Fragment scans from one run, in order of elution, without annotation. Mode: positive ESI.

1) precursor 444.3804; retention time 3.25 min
<peaks>
- 59.0634 | 40
- 100.1135 | 3
- 323.2249 | 6
- 324.2296 | 19
- 381.3750 | 2
- 384.2534 | 9
- 384.3034 | 2
- 427.3077 | 5
- 427.3757 | 3
- 444.3813 | 100
</peaks>

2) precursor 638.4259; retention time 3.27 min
<peaks>
- 59.0638 | 14
- 88.1132 | 1
- 353.1891 | 2
- 354.1892 | 2
- 525.1922 | 1
- 526.2145 | 1
- 581.2498 | 1
- 582.2784 | 6
- 621.4986 | 1
- 638.4246 | 100
</peaks>

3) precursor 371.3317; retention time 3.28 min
<peaks>
- 57.0725 | 4
- 71.0873 | 6
- 83.0511 | 7
- 88.1131 | 9
- 101.0598 | 21
- 111.0441 | 30
- 129.0545 | 100
- 147.0646 | 27
- 241.1797 | 23
- 259.1908 | 31
</peaks>

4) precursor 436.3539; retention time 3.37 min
<peaks>
- 88.1134 | 4
- 113.1347 | 5
- 149.0222 | 80
- 167.0334 | 13
- 279.1592 | 16
- 391.2845 | 100
- 418.3619 | 6
</peaks>

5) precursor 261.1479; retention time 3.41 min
<peaks>
- 98.9771 | 100
- 99.9793 | 28
- 140.0040 | 34
- 140.9997 | 12
- 159.0315 | 17
- 160.0009 | 34
- 160.0329 | 27
- 201.0177 | 14
- 201.0606 | 31
- 261.1507 | 36
</peaks>

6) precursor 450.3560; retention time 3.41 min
<peaks>
- 59.0631 | 100
- 60.0654 | 10
- 60.0831 | 18
- 88.1141 | 8
- 149.0198 | 10
- 391.2823 | 22
- 409.3512 | 22
- 415.3548 | 27
- 433.1502 | 10
- 433.3664 | 26
</peaks>

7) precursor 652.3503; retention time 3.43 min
<peaks>
- 88.1133 | 20
- 250.1744 | 1
- 261.1020 | 1
- 262.1151 | 1
- 590.2601 | 1
- 592.3657 | 1
- 617.5161 | 1
- 635.2961 | 1
- 635.3692 | 1
- 652.3496 | 100
</peaks>

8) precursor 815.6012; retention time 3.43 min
<peaks>
- 413.2650 | 100
- 425.3197 | 22
- 815.5952 | 44
</peaks>

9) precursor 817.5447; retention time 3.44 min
<peaks>
- 88.1129 | 9
- 184.0714 | 2
- 413.2629 | 13
- 414.2679 | 21
- 415.2716 | 11
- 425.3303 | 2
- 426.3269 | 2
- 427.3300 | 4
- 799.5612 | 1
- 817.5468 | 100
</peaks>

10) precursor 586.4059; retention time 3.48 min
<peaks>
- 119.0844 | 30
- 273.2573 | 9
- 281.1407 | 8
- 414.2743 | 9
- 533.4869 | 9
- 569.3209 | 39
- 569.3881 | 88
- 569.4233 | 16
- 569.4686 | 9
- 586.4114 | 100
</peaks>

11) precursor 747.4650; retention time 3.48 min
<peaks>
- 177.0908 | 10
- 506.1932 | 54
- 562.2512 | 45
- 600.3184 | 11
- 618.3198 | 100
- 674.3810 | 34
- 729.5251 | 32
- 730.4114 | 11
- 730.4500 | 20
- 747.4722 | 66
</peaks>

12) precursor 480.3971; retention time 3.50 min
<peaks>
- 88.1136 | 71
- 89.1169 | 24
- 90.1193 | 3
- 463.4013 | 29
- 480.3955 | 100
</peaks>

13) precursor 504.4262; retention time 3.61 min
<peaks>
- 59.0631 | 4
- 88.1132 | 5
- 149.0237 | 7
- 165.0895 | 8
- 391.2876 | 8
- 428.3650 | 100
- 446.3739 | 40
- 469.3569 | 13
- 487.2845 | 5
- 504.4243 | 63
</peaks>

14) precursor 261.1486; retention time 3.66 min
<peaks>
- 98.9780 | 100
- 99.9807 | 35
- 139.9999 | 49
- 141.0036 | 22
- 141.0418 | 19
- 159.0018 | 23
- 159.0351 | 26
- 160.0024 | 16
- 160.0332 | 25
- 201.0686 | 32
</peaks>

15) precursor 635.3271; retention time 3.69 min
<peaks>
- 163.1137 | 2
- 219.1739 | 4
- 271.2039 | 2
- 279.1139 | 2
- 335.1793 | 2
- 361.0986 | 2
- 467.1360 | 6
- 523.2012 | 15
- 579.2648 | 20
- 635.3267 | 100
</peaks>

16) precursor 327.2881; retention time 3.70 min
<peaks>
- 98.9856 | 52
- 152.0600 | 16
- 174.9928 | 40
- 215.0207 | 10
- 228.0961 | 9
- 233.0370 | 11
- 250.9981 | 23
- 251.0432 | 10
- 309.2807 | 100
- 327.2889 | 50
</peaks>

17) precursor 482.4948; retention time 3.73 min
<peaks>
- 88.1136 | 81
- 283.1752 | 10
- 328.2922 | 8
- 371.3283 | 9
- 429.3651 | 7
- 429.4101 | 8
- 447.4184 | 23
- 465.3835 | 18
- 465.4333 | 17
- 482.4897 | 100
</peaks>

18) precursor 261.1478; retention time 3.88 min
<peaks>
- 98.9757 | 100
- 99.9798 | 27
- 140.0022 | 17
- 141.0040 | 18
- 158.9990 | 23
- 159.0349 | 17
- 160.0376 | 37
- 201.0599 | 24
- 219.0715 | 38
- 220.1016 | 16
</peaks>

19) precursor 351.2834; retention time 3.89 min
<peaks>
- 127.0882 | 2
- 128.9503 | 1
- 151.1439 | 1
- 182.1319 | 1
- 197.1280 | 3
- 263.0587 | 2
- 264.1271 | 3
- 309.1896 | 3
- 315.3036 | 1
- 351.2880 | 100
</peaks>

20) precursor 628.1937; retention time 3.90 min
<peaks>
- 223.0637 | 24
- 266.9993 | 17
- 281.0512 | 18
- 297.0826 | 8
- 341.0200 | 17
- 355.0704 | 85
- 371.1018 | 100
- 429.0881 | 14
- 445.1209 | 27
- 628.1947 | 75
</peaks>

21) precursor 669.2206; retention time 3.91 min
<peaks>
- 59.0642 | 16
- 279.0937 | 10
- 413.2626 | 7
- 413.2779 | 4
- 609.3646 | 3
- 616.1943 | 2
- 616.5026 | 2
- 652.4437 | 2
- 652.5093 | 3
- 669.2191 | 100
</peaks>

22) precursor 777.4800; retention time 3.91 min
<peaks>
- 179.1058 | 11
- 219.1760 | 50
- 524.2745 | 25
- 592.2672 | 15
- 616.1708 | 20
- 648.3198 | 26
- 704.3876 | 23
- 742.4406 | 12
- 759.5594 | 47
- 777.4844 | 100
</peaks>

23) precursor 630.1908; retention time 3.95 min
<peaks>
- 223.0624 | 21
- 355.0700 | 33
- 356.0701 | 21
- 357.0660 | 54
- 371.1000 | 32
- 372.1016 | 24
- 373.0978 | 73
- 447.1221 | 25
- 595.1579 | 21
- 630.1918 | 100
</peaks>

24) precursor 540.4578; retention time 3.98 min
<peaks>
- 102.1278 | 38
- 283.0530 | 6
- 327.2071 | 4
- 487.4447 | 4
- 496.3043 | 5
- 505.4282 | 12
- 505.4574 | 10
- 523.4178 | 11
- 523.4808 | 22
- 540.4555 | 100
</peaks>

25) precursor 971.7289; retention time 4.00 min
<peaks>
- 413.2654 | 24
- 581.4535 | 100
- 971.7250 | 26
</peaks>

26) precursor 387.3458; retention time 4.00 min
<peaks>
- 85.0664 | 30
- 173.1317 | 28
- 215.1442 | 6
- 267.2731 | 19
- 327.0800 | 34
- 328.1843 | 13
- 339.3321 | 9
- 369.3382 | 100
- 370.1887 | 16
- 387.3433 | 80
</peaks>

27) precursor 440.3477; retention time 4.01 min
<peaks>
- 88.1136 | 7
- 89.0595 | 15
- 107.0723 | 22
- 279.2250 | 5
- 303.2930 | 100
- 353.3246 | 7
- 405.3771 | 26
- 423.3293 | 27
- 423.3778 | 25
- 440.3482 | 94
</peaks>

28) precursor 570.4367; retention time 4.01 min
<peaks>
- 133.0670 | 3
- 177.0915 | 46
- 371.2034 | 9
- 489.4691 | 7
- 507.4720 | 4
- 517.4581 | 8
- 535.4932 | 5
- 553.3856 | 2
- 553.4842 | 13
- 570.4403 | 100
</peaks>

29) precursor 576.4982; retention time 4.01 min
<peaks>
- 279.2324 | 62
- 447.3497 | 4
- 541.4620 | 14
- 559.4722 | 100
- 576.4950 | 95
</peaks>

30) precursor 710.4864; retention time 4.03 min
<peaks>
- 59.0627 | 7
- 413.2661 | 4
- 595.5374 | 5
- 611.4218 | 11
- 625.3539 | 7
- 625.4093 | 21
- 647.4663 | 6
- 666.4133 | 10
- 693.3704 | 5
- 710.4844 | 100
</peaks>

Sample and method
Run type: pooled QC
Method: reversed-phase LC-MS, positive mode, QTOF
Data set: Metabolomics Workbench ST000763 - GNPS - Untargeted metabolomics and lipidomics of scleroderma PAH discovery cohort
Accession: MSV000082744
